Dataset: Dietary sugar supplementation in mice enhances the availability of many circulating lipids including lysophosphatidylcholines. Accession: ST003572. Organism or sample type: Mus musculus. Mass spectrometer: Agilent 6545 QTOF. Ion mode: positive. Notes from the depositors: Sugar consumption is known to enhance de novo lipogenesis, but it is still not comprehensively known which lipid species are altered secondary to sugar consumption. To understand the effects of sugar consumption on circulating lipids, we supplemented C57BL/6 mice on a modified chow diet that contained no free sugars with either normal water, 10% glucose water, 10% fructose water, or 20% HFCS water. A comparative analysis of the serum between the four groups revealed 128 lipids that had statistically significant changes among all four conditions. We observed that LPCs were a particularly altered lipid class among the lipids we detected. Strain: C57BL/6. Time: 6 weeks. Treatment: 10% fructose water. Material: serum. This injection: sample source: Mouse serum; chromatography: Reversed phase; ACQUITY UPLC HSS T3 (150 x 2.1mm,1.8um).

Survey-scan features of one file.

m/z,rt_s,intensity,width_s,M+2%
743.6,1396,1.3e3,6,-
808.7,1397,7.6e2,7,-
885.8,1397,3.8e2,5,-
908.8,1397,7.1e2,5,-
370.4,1397,6.3e2,8,-
768.7,1398,4.1e2,9,-
487.4,1398,3.9e2,54,-
529.4,1398,3.4e2,6,-
979.8,1398,3.4e2,5,-
917.7,1399,8.9e2,7,-
794.7,1399,8.1e2,7,-
937.8,1399,3.8e2,5,-
986.7,1399,5.9e2,6,-
864.8,1399,4.4e2,3,-
998.8,1400,7.4e2,7,-
934.8,1400,7.4e2,7,-
978.9,1400,4.9e2,7,-
892.5,1400,4.6e2,121,-
952.8,1400,3.9e2,3,-
969.9,1400,6.4e2,6,-
995.9,1400,6.1e2,5,-
795.7,1400,4.6e2,7,-
890.8,1401,1.4e3,7,22
943.7,1401,9.3e2,6,-
849.7,1401,4.8e2,8,-
989.8,1401,3.3e2,3,-
825.7,1401,7.5e2,6,-
1042.9,1401,6.8e2,10,-
1012.7,1401,4.8e2,6,-
964.8,1401,3.2e2,4,-
1000.8,1401,3.1e2,7,-
985.7,1402,3.4e2,5,-
930.8,1403,4.1e2,6,-
867.7,1403,3.7e2,4,-
1204.3,1404,9.2e2,5,-
1229.3,1404,4.6e2,4,-
284.3,1404,3.5e2,6,-
1202.3,1404,7.3e2,5,-
894.7,1404,7.2e2,8,-
876.8,1404,5.3e2,2,-
936.7,1405,4.5e2,6,-
971.8,1405,4.0e2,9,-
893.7,1406,1.1e3,6,-
962.7,1406,6.5e2,7,-
575.5,1406,6.2e2,5,-
914.8,1406,5.2e2,5,-
934.9,1406,4.0e2,4,-
599.5,1406,3.7e2,3,-
920.7,1406,3.2e2,10,-
895.7,1406,3.2e2,3,-
928.8,1407,1.2e3,5,-
884.8,1407,5.3e2,8,-
913.8,1407,4.4e2,9,-
577.5,1408,2.8e2,4,-
943.7,1408,9.2e2,6,-
910.8,1409,1.6e3,5,21
714.6,1409,1.0e3,6,-
808.7,1409,6.1e2,8,-
936.8,1409,5.0e2,3,-
985.7,1409,4.0e2,6,-
996.7,1409,2.8e2,3,-
256.3,1409,1.0e3,17,-
978.8,1409,5.4e2,5,-
1012.7,1409,5.1e2,7,-
784.7,1409,4.8e2,5,-
964.8,1409,3.8e2,5,-
782.7,1409,3.2e2,6,-
369.4,1410,1.1e3,7,-
952.8,1410,5.5e2,4,-
754.7,1410,4.1e2,5,-
878.8,1410,3.9e2,6,-
1004.9,1410,2.8e2,4,-
766.5,1410,2.5e2,3,-
1013.7,1411,5.2e2,5,-
1044.9,1411,5.1e2,16,-
836.6,1411,3.1e2,5,-
744.5,1411,3.1e2,7,-
952.8,1411,5.9e2,4,-
429.4,1411,4.5e2,28,-
809.7,1411,4.4e2,6,-
370.4,1411,2.8e2,4,-
283.3,1412,1.0e3,33,-
478.4,1412,3.8e2,5,-
834.8,1412,1.2e3,6,-
1045.9,1412,4.5e2,6,-
905.8,1412,4.1e2,6,-
529.5,1413,2.7e2,5,-
865.7,1413,6.6e2,4,-
979.8,1413,4.6e2,10,-
932.8,1413,4.3e2,9,-
930.8,1414,1.4e3,6,-
515.4,1414,5.9e2,12,-
839.7,1414,3.8e2,2,-
913.8,1414,3.2e2,7,-
886.8,1415,1.7e3,7,23
891.7,1415,5.1e2,5,-
1304.4,1415,5.1e2,5,-
1277.4,1415,6.0e2,4,-
1276.4,1415,4.5e2,4,-
997.8,1416,4.4e2,2,-
1303.4,1416,3.9e2,5,-
988.7,1418,5.3e2,6,-
954.8,1418,4.7e2,5,-
1014.7,1418,3.7e2,4,-
966.8,1418,3.5e2,4,-
945.7,1418,7.2e2,6,-
734.6,1418,3.4e2,3,-
686.6,1419,6.4e2,6,-
919.7,1419,6.0e2,6,-
1035.9,1419,3.7e2,6,-
981.9,1419,3.2e2,3,-
792.6,1419,3.5e2,10,-
880.7,1420,1.3e3,2,-
827.7,1420,7.6e2,4,-
893.8,1420,1.5e3,3,-
1157.0,1420,1.2e3,4,-
796.7,1420,9.4e2,5,-
1055.9,1420,7.9e2,4,-
936.8,1420,6.3e2,6,-
866.8,1420,5.0e2,10,-
529.4,1420,2.9e2,6,-
906.8,1421,1.2e3,4,-
890.8,1421,3.5e2,2,-
938.7,1421,4.9e2,10,-
869.7,1421,4.8e2,3,-
549.5,1421,4.1e2,3,-
284.3,1421,4.0e2,19,-
528.4,1422,5.1e2,170,-
965.7,1422,5.0e2,13,-
367.3,1422,4.8e2,4,-
973.9,1423,9.1e2,3,-
947.7,1423,8.2e2,8,-
937.7,1423,4.7e2,11,-
577.5,1423,1.3e3,5,-
916.8,1423,9.0e2,7,-
915.8,1423,8.0e2,6,-
895.7,1424,1.4e3,8,29
700.6,1426,5.8e2,3,-
1350.4,1426,4.7e2,3,-
974.9,1426,3.6e2,5,-
478.4,1426,3.4e2,15,-
1378.4,1427,3.2e2,3,-
964.7,1427,7.4e2,9,-
912.8,1427,7.2e2,13,-
937.7,1427,5.0e2,4,-
836.7,1427,4.3e2,4,-
672.4,1427,3.4e2,14,-
963.7,1427,3.3e2,4,-
990.7,1428,4.7e2,4,-
810.7,1428,4.6e2,4,-
976.8,1428,1.4e3,5,-
921.7,1428,7.0e2,8,-
716.6,1428,2.7e2,3,-
1034.9,1429,5.8e2,6,-
1046.9,1429,3.8e2,3,-
941.8,1429,3.1e2,3,-
955.8,1429,1.2e3,4,-
880.8,1429,5.3e2,4,-
805.5,1429,2.8e2,7,-
1020.9,1430,1.6e3,5,-
836.8,1430,1.5e3,3,-
501.4,1430,6.8e2,11,-
938.8,1430,3.7e2,7,-
893.5,1431,2.4e2,4,-
283.3,1431,8.4e2,2,-
515.4,1431,6.5e2,3,-
907.9,1431,5.5e2,6,-
487.4,1432,5.3e2,11,-
804.5,1432,5.3e2,392,-
841.7,1432,3.6e2,4,-
867.7,1432,1.1e3,5,-
731.6,1432,7.2e2,5,-
893.7,1433,1.0e3,3,-
381.4,1433,1.1e3,7,-
515.4,1433,6.5e2,2,-
662.6,1433,5.3e2,5,-
529.4,1433,3.8e2,8,-
732.6,1434,3.0e2,3,-
893.8,1434,9.4e2,2,-
284.3,1434,5.1e2,15,-
744.5,1434,3.6e2,5,-
1022.9,1435,1.4e3,7,-
914.8,1435,1.1e3,6,-
1036.9,1435,7.0e2,5,-
766.5,1435,2.8e2,4,-
920.9,1436,1.4e3,2,-
709.5,1436,1.2e3,4,-
1424.4,1436,4.1e2,3,-
211.2,1436,3.1e2,4,-
440.4,1436,4.7e2,22,-
502.4,1436,3.4e2,3,-
1364.1,1437,1.3e3,4,-
949.9,1437,1.2e3,2,-
283.3,1437,8.5e2,8,-
1039.9,1437,4.6e2,4,-
778.5,1437,4.0e2,4,-
936.6,1437,3.9e2,17,-
758.7,1437,3.1e2,3,-
260.2,1437,2.9e2,3,-
303.2,1437,9.7e2,5,-
